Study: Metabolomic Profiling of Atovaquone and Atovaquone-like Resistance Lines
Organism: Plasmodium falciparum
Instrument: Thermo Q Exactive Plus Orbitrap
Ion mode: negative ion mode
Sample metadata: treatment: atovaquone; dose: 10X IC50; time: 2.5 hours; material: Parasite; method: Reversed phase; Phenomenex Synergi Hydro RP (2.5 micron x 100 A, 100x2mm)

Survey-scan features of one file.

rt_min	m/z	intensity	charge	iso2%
15.23	524.961	4.3e5	1	-
15.24	532.443	2.1e5	2	-
15.26	291.156	9.4e4	-	-
15.28	528.236	2.0e5	-	-
15.28	252.091	1.6e5	-	-
15.29	618.921	1.2e5	-	-
15.31	199.098	5.1e5	1	-
15.31	289.185	3.6e5	-	-
15.31	230.140	2.3e5	-	-
15.31	415.354	2.0e5	-	-
15.31	373.151	1.7e5	1	-
15.31	411.396	1.6e5	1	-
15.31	203.093	1.4e5	-	-
15.31	313.129	1.4e5	-	-
15.31	528.738	1.2e5	2	-
15.31	241.085	1.2e5	-	-
15.31	258.171	1.1e5	-	-
15.31	996.989	9.1e4	-	-
15.32	289.166	2.3e5	-	-
15.32	590.927	1.4e5	-	-
15.32	181.087	1.1e5	-	-
15.33	143.071	1.7e5	-	-
15.34	187.061	4.2e5	1	-
15.34	153.015	1.7e5	-	-
15.34	152.019	1.4e5	-	-
15.35	198.114	6.6e5	1	-
15.35	254.067	5.8e5	1	-
15.36	275.069	4.1e5	1	-
15.36	113.097	1.8e5	-	-
15.36	266.213	1.5e5	-	-
15.37	617.585	1.1e5	-	-
15.38	205.105	1.9e5	-	-
15.40	200.129	5.0e5	1	-
15.40	228.124	1.9e5	-	-
15.40	332.208	1.2e5	-	-
15.40	151.020	1.1e5	-	-
15.41	216.124	2.5e5	-	-
15.41	191.073	2.5e5	-	-
15.41	203.110	1.7e5	-	-
15.41	163.039	1.6e5	-	-
15.41	212.166	1.6e5	-	-
15.41	314.234	1.3e5	-	-
15.41	194.030	1.2e5	-	-
15.41	195.027	1.1e5	-	-
15.41	119.032	9.3e4	-	-
15.42	161.043	1.1e5	-	-
15.43	391.267	1.8e5	-	-
15.43	240.124	1.6e5	-	-
15.43	215.056	1.2e5	-	-
15.43	205.050	1.1e5	-	-
15.43	511.975	1.1e5	-	-
15.43	247.155	9.9e4	-	-
15.43	301.213	9.4e4	-	-
15.44	392.264	3.7e5	1	-
15.44	224.129	3.7e5	1	-
15.44	227.093	2.7e5	-	-
15.44	549.952	1.8e5	-	-
15.44	650.621	1.8e5	2	-
15.44	125.097	1.6e5	-	-
15.44	259.166	1.6e5	-	-
15.44	214.109	1.5e5	-	-
15.44	256.156	1.4e5	-	-
15.44	211.098	1.4e5	-	-
15.44	154.087	1.3e5	-	-
15.44	515.406	1.2e5	1	-
15.44	191.093	1.1e5	-	-
15.44	284.151	9.0e4	-	-
15.45	228.197	3.3e5	-	-
15.45	348.257	2.5e5	1	-
15.45	316.213	1.7e5	-	-
15.45	288.218	1.0e5	-	-
15.46	298.239	2.2e5	1	-
15.46	723.194	1.2e5	1	-
15.47	289.093	1.4e5	-	-
15.48	276.182	1.7e5	-	-
15.48	182.010	1.5e5	-	-
15.48	199.061	1.0e5	-	-
15.49	246.171	4.6e5	1	-
15.49	227.093	4.4e5	1	-
15.49	296.187	3.0e5	1	-
15.49	173.129	1.5e5	-	-
15.49	221.139	1.2e5	-	-
15.49	258.207	9.2e4	-	-
15.50	230.176	3.9e5	-	-
15.50	179.035	3.8e5	-	-
15.50	290.197	3.4e5	1	-
15.50	276.199	2.6e5	1	-
15.50	401.339	2.5e5	1	-
15.50	271.166	2.0e5	-	-
15.50	397.307	1.6e5	1	-
15.50	212.093	1.3e5	-	-
15.50	299.234	1.3e5	-	-
15.50	155.002	1.1e5	-	-
15.50	229.108	1.1e5	-	-
15.50	244.192	8.9e4	-	-
15.51	300.254	6.5e5	1	-
15.51	260.187	4.5e5	1	-
15.51	113.061	2.6e5	-	-
15.51	254.140	2.2e5	-	-
15.51	318.246	1.9e5	-	-
